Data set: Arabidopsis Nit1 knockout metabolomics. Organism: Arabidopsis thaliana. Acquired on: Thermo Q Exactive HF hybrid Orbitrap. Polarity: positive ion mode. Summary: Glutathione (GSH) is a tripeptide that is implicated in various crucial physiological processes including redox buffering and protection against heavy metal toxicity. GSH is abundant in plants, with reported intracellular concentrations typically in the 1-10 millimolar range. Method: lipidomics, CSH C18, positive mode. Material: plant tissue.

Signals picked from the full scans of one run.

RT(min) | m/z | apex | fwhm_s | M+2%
6.69 | 463.358 | 6.0e5 | 4 | -
6.70 | 580.546 | 1.4e6 | 5 | -
6.70 | 811.673 | 1.3e6 | 5 | -
6.70 | 543.493 | 8.2e5 | 3 | -
6.70 | 814.700 | 5.5e5 | 4 | -
6.70 | 203.180 | 5.4e5 | 5 | -
6.71 | 767.633 | 5.6e6 | 4 | 16
6.71 | 480.515 | 4.6e6 | 3 | 7
6.71 | 892.686 | 3.0e6 | 4 | 20
6.71 | 697.629 | 2.9e6 | 4 | -
6.71 | 787.671 | 2.1e6 | 4 | -
6.71 | 812.619 | 1.9e6 | 3 | -
6.71 | 1029.702 | 1.2e6 | 4 | 29
6.71 | 708.651 | 1.2e6 | 3 | -
6.71 | 258.098 | 7.6e5 | 62 | -
6.71 | 1025.751 | 6.9e5 | 4 | -
6.71 | 760.699 | 6.5e5 | 3 | -
6.71 | 862.618 | 6.5e5 | 3 | 30
6.71 | 693.564 | 5.3e5 | 4 | -
6.71 | 214.106 | 5.3e5 | 26 | -
6.72 | 816.648 | 5.2e5 | 5 | -
6.73 | 475.415 | 5.0e6 | 4 | 7
6.73 | 576.536 | 2.4e6 | 4 | 11
6.73 | 419.352 | 1.8e6 | 4 | -
6.73 | 531.478 | 1.8e6 | 3 | -
6.73 | 569.435 | 1.7e6 | 4 | -
6.73 | 692.599 | 8.7e5 | 3 | -
6.73 | 137.123 | 7.3e5 | 4 | -
6.73 | 700.604 | 5.1e5 | 3 | -
6.74 | 695.614 | 1.4e6 | 4 | -
6.74 | 730.651 | 1.2e6 | 3 | -
6.74 | 699.636 | 6.5e5 | 6 | -
6.74 | 425.802 | 5.7e5 | 6 | -
6.74 | 886.693 | 5.7e5 | 3 | -
6.74 | 850.597 | 5.7e5 | 3 | -
6.74 | 165.128 | 5.4e5 | 5 | -
6.75 | 131.163 | 1.6e6 | 5 | -
6.75 | 214.102 | 1.3e6 | 32 | -
6.76 | 869.559 | 5.2e6 | 3 | -
6.76 | 907.596 | 2.5e6 | 3 | 24
6.76 | 664.603 | 9.2e5 | 3 | -
6.77 | 163.133 | 1.8e6 | 115 | -
6.77 | 586.541 | 1.5e6 | 5 | -
6.78 | 141.001 | 3.9e6 | 12 | -
6.80 | 591.497 | 1.8e6 | 4 | 10
6.80 | 242.121 | 7.9e5 | 62 | -
6.81 | 350.255 | 7.9e5 | 60 | -
6.81 | 646.578 | 6.6e5 | 3 | -
6.81 | 617.602 | 6.0e5 | 3 | -
6.81 | 629.550 | 5.2e5 | 4 | -
6.82 | 868.678 | 3.4e6 | 9 | -
6.82 | 751.639 | 2.6e6 | 3 | 12
6.82 | 786.676 | 2.6e6 | 3 | 21
6.82 | 693.565 | 2.4e6 | 4 | -
6.82 | 324.217 | 2.4e6 | 29 | -
6.82 | 236.168 | 2.1e6 | 58 | -
6.82 | 791.632 | 2.0e6 | 2 | 18
6.82 | 800.656 | 1.1e6 | 4 | 17
6.82 | 456.420 | 1.1e6 | 3 | -
6.82 | 436.342 | 7.1e5 | 9 | -
6.82 | 829.656 | 6.0e5 | 3 | 31
6.82 | 579.583 | 5.8e5 | 3 | -
6.84 | 748.661 | 3.9e6 | 4 | 18
6.84 | 753.616 | 1.4e6 | 4 | 14
6.84 | 694.568 | 9.7e5 | 4 | -
6.85 | 612.557 | 5.5e6 | 4 | 10
6.85 | 617.512 | 3.1e6 | 4 | 12
6.85 | 894.620 | 2.4e6 | 5 | 16
6.85 | 749.624 | 1.5e6 | 4 | -
6.85 | 697.629 | 1.4e6 | 8 | -
6.85 | 688.609 | 1.3e6 | 4 | -
6.85 | 1049.713 | 1.2e6 | 3 | 21
6.85 | 552.433 | 8.6e5 | 4 | -
6.85 | 789.616 | 7.7e5 | 5 | -
6.85 | 550.630 | 6.9e5 | 3 | -
6.85 | 916.603 | 6.7e5 | 10 | -
6.85 | 767.634 | 6.1e5 | 3 | -
6.85 | 577.520 | 5.3e5 | 4 | -
6.87 | 842.665 | 3.0e6 | 4 | -
6.87 | 785.665 | 1.1e6 | 4 | -
6.87 | 1023.697 | 2.7e6 | 5 | 17
6.87 | 191.107 | 1.5e6 | 4 | -
6.87 | 1018.742 | 9.5e5 | 4 | 20
6.89 | 425.296 | 1.3e6 | 6 | -
6.89 | 214.074 | 6.7e5 | 40 | -
6.90 | 732.667 | 4.3e6 | 4 | 17
6.90 | 664.625 | 2.3e6 | 4 | 11
6.90 | 737.622 | 2.1e6 | 4 | 16
6.90 | 638.609 | 2.0e6 | 4 | 10
6.90 | 714.657 | 1.5e6 | 4 | 15
6.90 | 848.581 | 1.5e6 | 5 | -
6.90 | 660.591 | 1.2e6 | 3 | 13
6.90 | 686.607 | 9.6e5 | 4 | -
6.90 | 808.550 | 5.5e5 | 6 | -
6.90 | 635.614 | 5.2e5 | 3 | -
6.91 | 424.794 | 2.4e6 | 6 | -
6.91 | 617.603 | 1.8e6 | 4 | 15
6.91 | 675.606 | 6.4e5 | 4 | -
6.93 | 857.628 | 1.2e6 | 4 | 22
6.93 | 682.636 | 1.1e6 | 4 | -
6.93 | 188.055 | 6.3e5 | 61 | -
6.94 | 828.694 | 1.5e6 | 4 | 14
6.94 | 850.675 | 1.5e6 | 4 | 101
6.94 | 656.620 | 1.2e6 | 4 | 16
6.94 | 478.390 | 1.1e6 | 43 | -
6.94 | 704.618 | 5.9e5 | 4 | 12
6.95 | 163.133 | 1.7e6 | 17 | -
6.95 | 678.604 | 6.2e5 | 4 | -
6.95 | 568.510 | 5.3e5 | 3 | -
6.96 | 887.569 | 1.4e6 | 4 | 21
6.96 | 668.620 | 9.2e5 | 5 | 8
6.96 | 870.562 | 6.4e5 | 8 | -
6.96 | 690.602 | 5.4e5 | 4 | -
6.97 | 901.549 | 2.2e6 | 4 | 26
6.97 | 923.531 | 5.8e5 | 4 | -
6.99 | 413.267 | 1.8e6 | 8 | -
6.99 | 695.614 | 1.1e6 | 3 | -
6.99 | 209.081 | 8.5e5 | 9 | -
6.99 | 666.604 | 8.0e5 | 4 | -
6.99 | 411.786 | 7.5e5 | 13 | -
6.99 | 659.503 | 6.7e5 | 3 | -
6.99 | 279.153 | 6.4e5 | 4 | -
6.99 | 603.534 | 6.4e5 | 3 | -
6.99 | 691.602 | 5.4e5 | 5 | -
6.99 | 226.952 | 5.3e5 | 7 | -
7.00 | 721.612 | 6.0e5 | 4 | -
7.02 | 821.680 | 4.4e6 | 5 | 19
7.02 | 648.536 | 2.7e6 | 3 | 11
7.02 | 664.588 | 2.5e6 | 4 | -
7.02 | 848.617 | 2.2e6 | 2 | -
7.02 | 669.543 | 1.9e6 | 4 | 8
7.02 | 494.530 | 1.4e6 | 5 | -
7.02 | 281.165 | 8.8e5 | 63 | -
7.02 | 870.598 | 8.3e5 | 2 | -
7.02 | 844.755 | 7.1e5 | 5 | -
7.02 | 789.616 | 6.4e5 | 3 | -
7.02 | 769.487 | 5.6e5 | 10 | -
7.02 | 653.491 | 5.3e5 | 3 | -
7.02 | 750.628 | 5.1e5 | 3 | -
7.03 | 906.702 | 7.9e5 | 4 | -
7.03 | 882.644 | 6.7e5 | 4 | -
7.04 | 131.163 | 1.6e6 | 2 | -
7.07 | 822.600 | 2.7e6 | 4 | 17
7.07 | 818.731 | 1.8e6 | 6 | -
7.07 | 806.535 | 1.7e6 | 4 | -
7.07 | 131.163 | 1.5e6 | 2 | -
7.07 | 844.581 | 1.1e6 | 5 | 6
7.07 | 700.647 | 5.5e5 | 3 | -
7.07 | 868.681 | 2.2e6 | 3 | 16
7.07 | 880.686 | 2.2e6 | 4 | 19
7.07 | 858.704 | 1.9e6 | 4 | 17
7.07 | 1049.713 | 1.8e6 | 3 | 26
7.07 | 366.264 | 1.7e6 | 60 | -
7.07 | 156.113 | 1.1e6 | 61 | -
7.07 | 407.368 | 6.4e5 | 15 | -
7.07 | 1044.756 | 5.7e5 | 4 | -
7.10 | 679.619 | 2.5e6 | 4 | 18
7.10 | 737.622 | 1.5e6 | 4 | 19
7.10 | 732.666 | 7.3e5 | 7 | -
7.10 | 751.631 | 5.4e5 | 3 | -
7.10 | 789.616 | 3.3e6 | 4 | 17
7.10 | 812.692 | 5.9e5 | 3 | -
7.10 | 1024.760 | 5.3e5 | 3 | 81
7.12 | 803.596 | 3.4e6 | 6 | 19
7.12 | 749.623 | 2.7e6 | 5 | -
7.12 | 617.603 | 7.9e5 | 4 | 12
7.13 | 746.610 | 1.7e6 | 4 | -
7.13 | 767.635 | 6.8e5 | 3 | -
7.14 | 828.761 | 1.1e6 | 6 | -
7.14 | 434.825 | 6.5e5 | 4 | -
7.16 | 697.629 | 1.7e6 | 8 | -
7.16 | 680.704 | 8.3e5 | 4 | -
7.16 | 827.740 | 6.3e5 | 4 | -
7.16 | 203.180 | 5.8e5 | 4 | -
7.19 | 470.436 | 4.2e6 | 3 | 8
7.19 | 1057.733 | 1.6e6 | 4 | 30
7.19 | 845.628 | 1.5e6 | 4 | 21
7.20 | 1052.778 | 1.3e6 | 4 | 31
7.20 | 688.623 | 8.2e5 | 3 | -
7.20 | 818.227 | 8.0e5 | 3 | 70
7.20 | 191.071 | 7.3e5 | 4 | -
7.20 | 271.242 | 5.6e5 | 3 | -
7.20 | 666.640 | 2.2e6 | 3 | 10
7.21 | 840.673 | 3.9e6 | 3 | 18
7.21 | 640.624 | 2.6e6 | 3 | 11
7.21 | 448.841 | 1.3e6 | 4 | -
7.21 | 708.651 | 9.9e5 | 6 | -
7.21 | 896.674 | 9.8e5 | 3 | -
7.21 | 810.678 | 9.7e5 | 3 | -
7.21 | 678.641 | 6.3e5 | 3 | -
7.21 | 529.404 | 5.5e5 | 2 | -
7.22 | 852.673 | 1.4e6 | 3 | -
7.22 | 214.106 | 5.8e5 | 17 | -
7.22 | 765.617 | 2.7e6 | 3 | 20
7.22 | 652.625 | 8.0e5 | 3 | -
7.22 | 1044.773 | 7.9e5 | 2 | -
7.22 | 886.654 | 6.1e5 | 4 | -
7.25 | 903.895 | 6.7e5 | 3 | -
7.26 | 218.147 | 4.4e6 | 6 | -
7.26 | 812.559 | 9.8e5 | 4 | -
